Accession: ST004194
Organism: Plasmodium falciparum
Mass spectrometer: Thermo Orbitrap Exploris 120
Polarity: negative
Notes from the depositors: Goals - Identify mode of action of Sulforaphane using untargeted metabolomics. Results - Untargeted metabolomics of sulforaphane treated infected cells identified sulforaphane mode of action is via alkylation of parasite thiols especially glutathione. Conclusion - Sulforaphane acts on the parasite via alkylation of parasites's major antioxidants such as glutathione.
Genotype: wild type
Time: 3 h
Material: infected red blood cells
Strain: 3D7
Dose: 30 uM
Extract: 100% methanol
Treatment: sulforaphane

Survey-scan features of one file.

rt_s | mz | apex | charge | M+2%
385 | 235.121 | 1.8e5 | - | -
385 | 93.034 | 1.1e5 | - | -
385 | 75.010 | 6.7e4 | - | -
386 | 168.067 | 2.1e5 | - | -
386 | 265.148 | 1.2e5 | - | -
386 | 283.256 | 8.6e4 | - | -
387 | 196.867 | 9.9e4 | - | -
388 | 741.527 | 7.9e4 | - | -
389 | 267.146 | 3.4e5 | - | -
389 | 819.559 | 1.1e5 | - | -
389 | 746.562 | 7.1e4 | - | -
390 | 107.934 | 1.2e5 | - | -
390 | 398.183 | 7.5e4 | - | -
390 | 132.868 | 7.3e4 | - | -
392 | 529.242 | 1.6e5 | - | -
393 | 718.530 | 1.1e5 | - | -
393 | 205.832 | 8.9e4 | - | -
393 | 212.835 | 6.6e4 | - | -
395 | 670.459 | 7.8e4 | - | -
395 | 438.236 | 7.7e4 | - | -
395 | 389.204 | 7.6e4 | - | -
395 | 93.020 | 6.7e4 | - | -
397 | 761.358 | 1.0e5 | 1 | -
397 | 747.519 | 8.0e4 | - | -
399 | 217.119 | 5.1e5 | 1 | -
399 | 375.188 | 7.7e4 | - | -
400 | 371.066 | 7.3e4 | - | -
401 | 186.056 | 4.8e5 | - | -
401 | 616.372 | 9.7e4 | 1 | -
401 | 467.110 | 9.5e4 | - | -
401 | 401.183 | 8.4e4 | - | -
401 | 863.170 | 7.1e4 | - | -
401 | 142.066 | 7.0e4 | - | -
402 | 669.456 | 1.9e5 | - | -
402 | 203.834 | 8.2e4 | - | -
403 | 589.328 | 2.6e5 | 1 | -
403 | 623.268 | 8.9e4 | - | -
403 | 765.528 | 8.8e4 | - | -
403 | 187.061 | 8.4e4 | - | -
406 | 713.327 | 6.8e4 | - | -
407 | 105.936 | 2.5e5 | - | -
408 | 746.516 | 1.1e5 | - | -
409 | 178.051 | 1.2e5 | - | -
410 | 746.539 | 7.5e4 | - | -
411 | 545.124 | 1.2e5 | - | -
411 | 424.220 | 7.1e4 | - | -
412 | 592.347 | 1.5e5 | - | -
412 | 194.869 | 9.5e4 | - | -
412 | 535.121 | 8.0e4 | - | -
413 | 200.002 | 4.1e5 | - | -
413 | 218.103 | 1.8e5 | - | -
413 | 385.173 | 1.5e5 | - | -
415 | 534.117 | 3.7e5 | - | -
416 | 87.009 | 4.4e5 | - | -
416 | 817.512 | 1.0e5 | - | -
417 | 701.392 | 4.5e5 | 1 | -
417 | 581.278 | 1.4e5 | - | -
417 | 927.560 | 1.2e5 | - | -
417 | 168.050 | 9.2e4 | - | -
417 | 691.458 | 7.0e4 | - | -
418 | 96.970 | 1.9e5 | - | -
419 | 249.055 | 3.4e5 | - | -
419 | 300.135 | 2.5e5 | - | -
419 | 473.311 | 6.7e4 | - | -
421 | 591.344 | 4.4e5 | - | -
421 | 169.098 | 1.7e5 | - | -
421 | 201.006 | 8.4e4 | - | -
421 | 549.305 | 7.6e4 | - | -
423 | 344.183 | 8.6e4 | - | -
424 | 878.507 | 2.4e5 | 1 | -
424 | 201.998 | 6.6e4 | - | -
425 | 773.486 | 7.2e4 | - | -
426 | 499.252 | 4.1e5 | 1 | -
426 | 341.146 | 3.6e5 | 1 | -
426 | 716.303 | 7.5e4 | - | -
426 | 732.529 | 7.2e4 | - | -
426 | 166.984 | 6.6e4 | - | -
427 | 195.033 | 6.3e5 | - | -
427 | 377.142 | 1.4e5 | - | -
428 | 206.047 | 7.7e4 | - | -
429 | 359.125 | 2.1e5 | 1 | -
431 | 164.035 | 1.6e5 | - | -
431 | 130.051 | 1.3e5 | - | -
431 | 725.326 | 9.1e4 | 2 | -
431 | 673.367 | 8.8e4 | - | -
431 | 618.391 | 8.3e4 | - | -
432 | 583.252 | 7.5e4 | - | -
432 | 308.057 | 7.2e4 | - | -
433 | 412.220 | 4.8e5 | 1 | -
433 | 297.041 | 3.3e5 | - | -
433 | 167.058 | 9.2e4 | - | -
434 | 120.012 | 1.2e5 | - | -
434 | 283.256 | 7.6e4 | - | -
435 | 185.082 | 3.2e5 | - | -
435 | 547.317 | 3.0e5 | - | -
435 | 93.020 | 8.0e4 | - | -
437 | 286.079 | 8.7e4 | - | -
438 | 569.265 | 4.3e5 | 1 | -
438 | 744.555 | 2.0e5 | - | -
438 | 650.319 | 8.2e4 | - | -
438 | 795.433 | 7.5e4 | 1 | -
441 | 134.047 | 7.1e4 | - | -
442 | 185.106 | 1.5e5 | - | -
442 | 95.980 | 6.6e4 | - | -
443 | 649.411 | 1.0e5 | - | -
443 | 664.430 | 6.7e4 | - | -
444 | 116.929 | 1.5e5 | - | -
444 | 789.481 | 9.6e4 | - | -
444 | 421.220 | 9.3e4 | - | -
445 | 253.086 | 8.9e4 | - | -
445 | 692.437 | 7.1e4 | - | -
445 | 173.093 | 1.4e5 | - | -
446 | 564.316 | 2.4e5 | 1 | -
446 | 328.045 | 1.4e5 | - | -
446 | 253.131 | 1.1e5 | - | -
447 | 364.820 | 1.3e5 | 3 | -
447 | 110.976 | 9.6e4 | - | -
447 | 93.020 | 8.3e4 | - | -
447 | 616.339 | 7.3e4 | - | -
448 | 659.267 | 9.8e4 | - | -
448 | 491.229 | 8.8e4 | - | -
448 | 689.466 | 7.9e4 | - | -
448 | 426.135 | 7.7e4 | - | -
448 | 548.736 | 7.6e4 | - | -
449 | 341.183 | 2.1e5 | - | -
449 | 579.282 | 1.6e5 | - | -
449 | 548.321 | 7.8e4 | - | -
449 | 93.020 | 7.6e4 | - | -
449 | 996.669 | 7.4e4 | - | -
451 | 547.733 | 5.1e5 | 2 | -
451 | 101.734 | 1.1e5 | - | -
451 | 268.069 | 1.0e5 | - | -
451 | 719.402 | 8.4e4 | 1 | -
452 | 918.602 | 1.1e5 | - | -
452 | 580.285 | 8.6e4 | - | -
453 | 259.073 | 4.4e5 | - | -
454 | 411.057 | 1.2e5 | - | -
455 | 237.083 | 2.1e5 | - | -
455 | 377.135 | 9.7e4 | - | -
455 | 139.007 | 8.4e4 | - | -
455 | 360.071 | 8.4e4 | - | -
455 | 160.061 | 1.1e5 | - | -
455 | 213.186 | 7.7e4 | - | -
457 | 917.602 | 4.2e5 | - | -
457 | 529.299 | 1.1e5 | - | -
457 | 689.466 | 9.0e4 | - | -
457 | 563.295 | 6.9e4 | - | -
458 | 479.204 | 9.6e4 | - | -
460 | 217.083 | 2.7e5 | - | -
460 | 704.411 | 7.7e4 | - | -
460 | 708.260 | 7.4e4 | - | -
461 | 489.170 | 1.9e5 | - | -
461 | 275.047 | 8.9e4 | - | -
461 | 187.072 | 8.3e4 | - | -
461 | 93.019 | 7.4e4 | - | -
462 | 455.182 | 4.4e5 | - | -
462 | 283.256 | 7.8e4 | - | -
463 | 703.407 | 1.9e5 | - | -
464 | 170.997 | 1.2e5 | - | -
464 | 655.277 | 9.8e4 | - | -
464 | 530.239 | 9.7e4 | - | -
464 | 185.155 | 7.1e4 | - | -
465 | 693.376 | 6.7e4 | - | -
465 | 891.381 | 6.6e4 | - | -
466 | 686.278 | 1.6e5 | - | -
466 | 456.185 | 8.1e4 | - | -
467 | 237.085 | 3.4e5 | - | -
467 | 72.588 | 1.6e5 | - | -
467 | 637.349 | 1.3e5 | - | -
467 | 243.062 | 1.2e5 | - | -
467 | 689.388 | 1.1e5 | - | -
467 | 693.430 | 6.9e4 | - | -
468 | 481.161 | 6.0e5 | 1 | -
468 | 624.337 | 2.4e5 | 1 | -
470 | 531.275 | 2.1e5 | - | -
470 | 111.020 | 6.8e4 | - | -
471 | 237.075 | 9.6e4 | - | -
471 | 580.372 | 8.2e4 | - | -
472 | 116.928 | 1.4e5 | - | -
473 | 207.906 | 9.7e4 | - | -
473 | 524.177 | 7.3e4 | - | -
473 | 311.223 | 6.8e4 | - | -
474 | 237.083 | 4.7e5 | - | -
474 | 135.031 | 2.3e5 | - | -
474 | 549.155 | 7.1e4 | - | -
474 | 95.980 | 7.1e4 | - | -
475 | 449.183 | 3.1e5 | 1 | -
475 | 450.175 | 1.6e5 | - | -
475 | 515.283 | 1.5e5 | - | -
475 | 205.909 | 1.2e5 | - | -
476 | 76.715 | 2.7e5 | - | -
476 | 924.377 | 2.3e5 | - | -
476 | 761.459 | 1.3e5 | - | -
476 | 573.167 | 6.6e4 | - | -
476 | 89.023 | 2.0e5 | - | -
476 | 555.224 | 1.2e5 | 1 | -
476 | 423.093 | 1.0e5 | - | -
477 | 337.017 | 2.0e5 | - | -
477 | 143.916 | 1.5e5 | - | -
477 | 317.125 | 1.2e5 | - | -
